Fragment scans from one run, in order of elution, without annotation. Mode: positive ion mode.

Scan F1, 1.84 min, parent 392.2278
(375.2215, 100.0), (374.3342, 88.6), (157.1101, 32.1), (113.0972, 30.5), (357.2263, 30.3), (373.3642, 20.1), (97.1184, 19.6), (99.0740, 18.9)
(341.2697, 17.1), (329.2985, 16.5), (115.1466, 14.8), (111.1037, 14.3), (123.1626, 13.4), (127.1531, 13.2), (169.1390, 12.8), (171.1533, 12.4)
(149.0754, 12.1), (332.2719, 11.3), (334.3242, 9.4), (141.0953, 9.3), (167.1466, 9.1), (153.1069, 8.3)

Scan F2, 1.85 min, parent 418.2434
(401.2766, 100.0), (402.2723, 37.2), (383.2585, 20.3), (359.1519, 17.8), (373.1963, 10.9), (361.2169, 9.4), (345.1362, 8.3), (265.1266, 7.9)
(384.1616, 7.7), (123.0967, 7.2), (177.1988, 6.9), (375.2983, 6.8), (342.2525, 6.8), (113.0978, 6.4), (142.9919, 6.2), (127.1399, 6.2)
(281.0772, 5.8), (277.2443, 5.8), (99.1169, 5.7), (293.1855, 5.6), (356.1065, 5.4), (377.3413, 5.4)

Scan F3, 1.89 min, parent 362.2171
(345.1572, 100.0), (99.0451, 30.9), (344.2679, 29.7), (97.1128, 20.0), (113.0545, 15.1), (123.0684, 13.9), (101.1395, 13.9), (156.9772, 13.3)
(327.0056, 12.8), (111.1318, 10.3), (115.0266, 9.7), (232.2079, 9.1), (181.1724, 7.5), (295.2334, 6.6), (302.2161, 5.5), (141.1823, 5.5)
(311.2720, 5.3), (95.1111, 5.2), (137.1340, 4.9), (343.2676, 4.2), (167.1303, 3.5), (171.1929, 3.5)

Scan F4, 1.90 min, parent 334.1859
(317.2105, 100.0), (316.2666, 73.4), (97.1169, 44.8), (171.1056, 35.9), (157.1824, 34.1), (169.1527, 31.2), (99.0087, 27.1), (115.0940, 24.7)
(101.1255, 24.7), (109.0267, 21.9), (299.1725, 21.8), (113.0825, 20.7), (123.0464, 15.5), (204.1240, 14.8), (149.0959, 14.3), (243.1432, 14.1)
(141.1479, 12.0), (131.1252, 11.7), (274.2915, 8.8), (192.1851, 7.4), (143.1446, 7.1), (187.1394, 6.5)

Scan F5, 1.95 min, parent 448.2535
(431.2543, 100.0), (318.2189, 49.5), (430.3261, 40.8), (169.1023, 38.7), (413.3187, 38.4), (115.1431, 26.4), (123.0934, 23.7), (97.0787, 19.6)
(204.2057, 18.0), (99.1226, 17.6), (109.1137, 16.5), (113.1022, 15.8), (157.0444, 15.3), (429.3228, 14.1), (187.1522, 13.1), (137.0737, 10.2)
(141.1534, 10.0), (101.1063, 9.1), (371.3116, 9.0), (95.1144, 7.3), (381.2439, 7.3), (397.2478, 7.1)

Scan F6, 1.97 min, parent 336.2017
(318.1729, 100.0), (319.1107, 39.4), (222.2311, 13.7), (301.0870, 12.5), (101.0561, 12.3), (123.1637, 11.4), (300.1182, 11.2), (137.1521, 8.4)
(248.2395, 8.1), (131.1152, 7.9), (278.2217, 7.6), (111.0093, 7.4), (204.2198, 6.9), (276.2784, 6.8), (178.2237, 6.6), (95.1155, 6.6)
(274.3016, 6.0), (141.0215, 5.7), (254.2867, 4.6), (171.1925, 4.6), (194.1750, 4.5), (247.1864, 4.5)

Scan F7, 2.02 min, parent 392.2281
(374.3798, 100.0), (375.1830, 93.8), (373.3875, 41.1), (157.1498, 39.5), (357.1754, 37.9), (113.1122, 32.9), (99.0585, 29.2), (123.0782, 27.7)
(115.1175, 22.9), (329.2904, 19.4), (332.2827, 17.9), (171.0184, 16.4), (341.2523, 13.7), (111.1212, 13.4), (280.1840, 11.4), (234.9709, 11.1)
(149.1120, 10.7), (262.2532, 10.6), (304.3505, 9.5), (137.1105, 9.5), (346.2740, 9.5), (127.1521, 8.9)

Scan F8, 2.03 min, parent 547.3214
(529.3149, 100.0), (417.3222, 63.0), (530.3553, 62.2), (512.3910, 27.3), (449.2144, 23.5), (311.3079, 20.2), (489.0539, 19.5), (459.3390, 18.4)
(487.2325, 17.8), (415.2484, 14.6), (528.2700, 14.5), (471.3004, 14.3), (237.1796, 12.5), (375.0919, 12.0), (470.2426, 11.4), (503.4259, 11.2)
(536.4312, 11.1), (511.2994, 10.5), (377.2799, 9.9), (329.2123, 9.7), (303.2621, 9.5), (447.3412, 9.3)

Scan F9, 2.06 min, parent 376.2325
(359.2445, 100.0), (157.0670, 54.7), (341.2319, 44.7), (99.0573, 37.4), (358.4215, 27.8), (97.0697, 9.9), (113.0857, 9.4), (141.1331, 9.0)
(123.1406, 9.0), (101.1402, 8.2), (299.2550, 8.1), (169.1772, 7.6), (357.3418, 7.4), (301.1944, 6.3), (115.1366, 5.9), (203.1539, 5.4)
(137.1333, 4.4), (246.1533, 3.9), (171.1047, 3.9), (155.1444, 3.8), (139.1616, 3.7), (271.2136, 3.5)

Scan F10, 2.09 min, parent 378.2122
(360.2827, 100.0), (361.2640, 84.7), (115.0147, 75.0), (99.0798, 73.7), (97.0542, 66.9), (157.1531, 66.0), (248.1262, 46.6), (101.0505, 44.9)
(111.0783, 38.9), (141.0986, 30.9), (123.1148, 28.4), (109.1383, 24.7), (318.2199, 23.5), (359.2017, 18.3), (343.2499, 17.4), (137.0956, 15.8)
(290.2396, 15.6), (231.1114, 15.0), (117.0863, 14.8), (155.0418, 14.4), (331.2833, 12.1), (179.2195, 11.7)

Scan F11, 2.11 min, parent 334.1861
(317.1732, 100.0), (316.3244, 64.3), (97.0653, 34.9), (169.1689, 34.9), (99.1248, 32.7), (149.1036, 17.9), (299.2632, 17.7), (171.1687, 17.4)
(111.0956, 13.4), (298.3397, 12.9), (145.0241, 11.2), (306.3330, 10.6), (143.1296, 9.9), (127.1609, 8.4), (155.1972, 8.3), (220.1769, 8.3)
(241.1525, 6.9), (181.1880, 6.8), (274.1792, 6.8), (225.0497, 6.6), (138.8706, 6.4), (276.1680, 6.4)

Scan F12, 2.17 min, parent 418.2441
(401.3381, 100.0), (402.2622, 56.4), (383.3423, 14.4), (373.3856, 11.1), (384.2646, 11.1), (293.1977, 9.3), (359.2616, 8.9), (123.1073, 8.9)
(321.1869, 7.8), (299.2054, 7.4), (361.3856, 6.1), (235.1985, 6.1), (275.3075, 6.1), (400.3266, 5.9), (391.4008, 5.8), (342.2289, 5.2)
(319.2286, 5.0), (283.2227, 4.6), (374.2833, 4.4), (149.1570, 4.3), (375.2676, 4.3), (291.2093, 4.2)

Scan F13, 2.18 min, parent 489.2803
(471.3931, 100.0), (472.2774, 53.8), (480.8519, 42.7), (359.2989, 21.5), (369.2563, 18.8), (429.3867, 16.1), (454.3195, 15.7), (453.5071, 14.6)
(443.4113, 12.6), (412.2523, 9.9), (391.1613, 7.8), (444.2995, 7.5), (430.8372, 7.1), (123.1263, 6.5), (385.2935, 6.3), (333.2760, 6.3)
(169.1488, 6.1), (199.1837, 5.9), (340.6505, 5.6), (345.1431, 5.5), (373.3210, 5.3), (377.2857, 5.3)

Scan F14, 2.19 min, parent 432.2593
(415.2608, 100.0), (397.1927, 15.4), (414.3753, 11.4), (113.1157, 8.9), (355.2361, 6.1), (111.0652, 6.0), (123.0900, 5.5), (381.3362, 5.0)
(127.0484, 4.9), (302.3479, 4.1), (153.1259, 4.0), (157.1456, 3.9), (171.1980, 3.8), (413.4382, 3.4), (125.1689, 3.3), (141.0638, 3.1)
(109.0675, 3.1)

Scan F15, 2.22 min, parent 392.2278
(375.2530, 100.0), (374.2609, 84.4), (357.1841, 37.3), (157.1635, 34.5), (113.0438, 30.7), (99.0139, 30.0), (373.2567, 24.1), (115.0860, 22.9)
(97.0866, 22.4), (109.0634, 17.2), (356.3651, 16.7), (123.1064, 16.4), (280.2388, 13.5), (262.2661, 13.2), (141.1107, 12.8), (149.0689, 12.6)
(111.0639, 10.9), (127.1163, 10.8), (171.0351, 10.4), (329.1409, 9.3), (332.3030, 9.2), (125.0301, 9.0)

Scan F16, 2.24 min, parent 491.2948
(475.3203, 100.0), (474.3957, 84.7), (362.2857, 55.6), (457.3500, 32.3), (123.0873, 27.7), (432.3771, 27.5), (157.0010, 22.0), (113.0295, 15.4)
(456.6589, 10.9), (429.3951, 10.2), (447.4455, 10.1), (371.2607, 8.9), (141.1425, 8.5), (404.3563, 8.4), (137.1532, 8.4), (439.4449, 8.4)
(115.1130, 7.9), (317.2477, 7.6), (248.2319, 7.1), (181.0782, 7.1), (215.2474, 6.6), (227.1247, 6.6)

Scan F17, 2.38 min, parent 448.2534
(431.2905, 100.0), (430.3706, 69.8), (318.2360, 46.5), (169.1345, 32.3), (429.3764, 30.4), (413.2792, 27.2), (115.1131, 21.9), (99.0586, 19.6)
(123.0922, 18.4), (97.0786, 17.0), (109.0638, 16.1), (157.0519, 15.5), (141.1084, 12.7), (187.0486, 12.2), (113.0125, 12.0), (111.0487, 11.5)
(125.0354, 10.6), (371.2322, 10.1), (101.0622, 9.8), (204.1659, 9.4), (301.1188, 9.0), (137.1256, 8.6)

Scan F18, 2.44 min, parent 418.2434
(401.1685, 100.0), (400.4120, 30.7), (383.2671, 28.2), (341.1701, 19.3), (157.0809, 14.7), (99.0519, 14.0), (113.0837, 12.0), (97.0664, 9.6)
(111.0565, 9.4), (123.1604, 8.2), (288.2480, 6.5), (365.2248, 6.4), (139.1031, 5.6), (343.2577, 5.5), (351.3372, 5.1), (373.2758, 4.7)
(283.1934, 4.7), (358.3065, 4.7), (141.0429, 4.4), (151.1089, 4.3), (153.1874, 4.3), (125.1207, 4.2)

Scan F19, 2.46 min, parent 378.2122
(360.2596, 100.0), (361.2260, 73.0), (99.0722, 68.2), (112.9843, 55.2), (248.1248, 41.2), (123.1422, 40.3), (157.1036, 35.8), (141.1726, 35.5)
(111.0746, 30.7), (101.0531, 23.9), (359.4348, 22.9), (95.0725, 19.0), (142.1454, 18.8), (109.0866, 17.1), (85.0675, 14.8), (131.1406, 13.7)
(155.1481, 13.4), (137.1777, 13.3), (231.2496, 8.8), (322.2527, 7.7), (317.6751, 7.6), (320.2668, 7.4)

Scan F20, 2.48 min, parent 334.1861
(317.1638, 100.0), (316.1576, 50.6), (169.1810, 30.8), (101.0287, 30.1), (171.2168, 23.9), (97.1178, 22.8), (149.0648, 22.6), (123.1498, 20.4)
(167.1223, 19.6), (99.0404, 18.2), (115.1395, 16.4), (113.1290, 16.4), (157.0974, 15.6), (111.1281, 13.2), (299.1711, 12.7), (298.0552, 11.2)
(139.1307, 7.4), (183.2166, 7.4), (204.1253, 7.3), (131.1281, 7.2), (274.2917, 7.1), (288.2416, 6.0)

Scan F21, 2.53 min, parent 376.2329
(359.1724, 100.0), (157.1021, 63.0), (99.0093, 47.8), (341.1257, 45.3), (97.1154, 17.8), (113.0017, 13.8), (123.1559, 11.7), (357.4074, 10.8)
(325.2397, 9.5), (169.1653, 8.6), (111.1086, 8.6), (141.1476, 8.1), (109.0470, 7.4), (316.2998, 7.2), (125.1185, 6.4), (301.2181, 6.0)
(163.0907, 4.7), (171.0969, 4.7), (121.1527, 4.6), (227.1621, 4.4), (215.1523, 4.2), (173.1276, 4.2)

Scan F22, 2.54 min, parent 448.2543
(431.2607, 100.0), (318.1776, 44.8), (169.0810, 37.8), (430.3599, 31.6), (115.1152, 28.6), (123.1250, 21.4), (413.3463, 20.6), (97.0655, 17.7)
(204.1595, 17.0), (157.1002, 16.4), (99.1336, 15.6), (113.0188, 15.1), (109.1296, 12.1), (429.4191, 11.7), (371.1365, 10.9), (187.0542, 10.8)
(125.0828, 10.8), (101.1034, 10.8), (381.2849, 10.4), (141.1711, 9.7), (171.1394, 9.4), (143.1061, 9.2)

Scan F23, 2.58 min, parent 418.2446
(401.4273, 100.0), (402.2402, 54.2), (359.2557, 24.9), (361.1505, 19.8), (199.1400, 17.2), (383.2393, 13.5), (331.2420, 11.9), (289.1562, 11.6)
(375.1319, 11.3), (319.2752, 11.0), (377.1744, 10.5), (373.3107, 9.8), (293.2482, 8.0), (384.2409, 8.0), (321.2211, 7.8), (305.0834, 7.6)
(391.2817, 6.7), (123.1402, 6.7), (247.2347, 6.2), (291.1786, 5.9), (342.3119, 5.8), (275.2981, 5.6)

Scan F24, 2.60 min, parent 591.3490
(573.3926, 100.0), (461.3549, 93.4), (531.2032, 70.8), (574.3141, 39.4), (572.5557, 37.3), (556.4044, 33.7), (503.3941, 29.9), (533.3360, 25.1)
(517.3763, 24.7), (477.2585, 23.6), (403.3155, 23.4), (405.3094, 21.1), (347.2517, 18.4), (555.2608, 17.6), (493.1667, 17.3), (329.2099, 16.1)
(387.2446, 16.0), (377.2237, 15.8), (421.1932, 14.6), (459.0731, 14.1), (343.1515, 13.9), (509.2422, 13.7)

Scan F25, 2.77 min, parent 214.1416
(196.1016, 100.0), (197.1014, 95.8), (172.1925, 24.0), (179.1873, 17.5), (195.1386, 17.4), (182.1729, 15.7), (155.1566, 10.2), (123.1021, 10.1)
(157.1475, 9.9), (186.1381, 8.3), (133.0571, 7.3), (139.1684, 6.5), (171.1658, 6.4), (88.1243, 5.2), (181.1573, 5.0), (97.0877, 3.9)
(110.1225, 3.8), (183.1913, 3.5), (108.0864, 3.2)

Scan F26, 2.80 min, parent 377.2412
(359.2370, 100.0), (345.1887, 73.2), (360.2420, 41.7), (289.1708, 41.4), (187.2409, 39.6), (319.1721, 38.2), (317.1639, 34.0), (313.2556, 32.6)
(295.1363, 23.4), (341.2550, 20.8), (331.1086, 18.3), (263.1975, 15.9), (245.1228, 15.3), (333.2324, 14.3), (116.0810, 13.7), (342.2191, 11.7)
(237.1815, 10.5), (315.2605, 10.2), (303.2541, 9.9), (277.2177, 9.7), (123.0815, 9.6), (205.2343, 7.6)

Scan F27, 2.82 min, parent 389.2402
(288.1908, 100.0), (199.1511, 18.1), (243.1423, 10.7), (357.2690, 7.6), (314.2654, 5.8), (185.1554, 4.9), (371.3319, 3.0)

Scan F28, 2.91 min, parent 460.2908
(100.1166, 100.0), (443.2856, 68.1), (330.3040, 23.4), (425.3172, 21.5), (442.3570, 17.1), (123.0610, 8.8), (403.2635, 8.3), (404.2975, 7.8)
(181.1880, 5.1), (400.3402, 4.8), (413.4376, 4.6), (113.0237, 4.6), (383.3456, 4.4), (253.2802, 4.3), (343.2361, 4.3), (441.3563, 4.2)
(361.2928, 4.2), (109.0844, 4.1), (155.0526, 4.0), (325.2106, 3.8), (386.3791, 3.7), (183.1686, 3.6)

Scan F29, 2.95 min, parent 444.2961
(100.0994, 100.0), (427.2428, 72.3), (426.2307, 21.8), (409.2415, 12.0), (314.3309, 8.5), (367.1835, 6.1), (345.1883, 5.6), (381.2599, 5.5)
(327.1689, 5.2), (123.1653, 5.0), (370.2498, 4.4), (386.2532, 3.6), (169.1539, 3.4), (171.1416, 3.0)

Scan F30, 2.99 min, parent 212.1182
(194.1637, 100.0), (193.2112, 44.0), (166.1456, 18.3), (170.2065, 15.7), (195.1903, 13.6), (165.1977, 12.5), (169.1996, 12.5), (119.1556, 11.3)
(84.0149, 10.2), (153.1647, 9.9), (123.1521, 7.9), (156.0663, 5.8), (137.1046, 4.9), (176.2023, 4.8), (147.1276, 4.7), (149.1753, 3.3)

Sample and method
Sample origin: Homo sapiens
MS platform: LTQ Orbitrap Velos
Study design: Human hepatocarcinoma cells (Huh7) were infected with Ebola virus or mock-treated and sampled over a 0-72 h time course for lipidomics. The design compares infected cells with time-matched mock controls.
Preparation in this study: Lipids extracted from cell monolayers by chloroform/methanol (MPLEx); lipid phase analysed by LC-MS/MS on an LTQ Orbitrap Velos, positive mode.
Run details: extract: chloroform/methanol lipid phase (MPLEx); treatment: Ebola virus infection; method: lipidomics LC-MS/MS positive mode, LTQ Orbitrap Velos; time: 24 h; material: hepatocarcinoma cell line cells
Project: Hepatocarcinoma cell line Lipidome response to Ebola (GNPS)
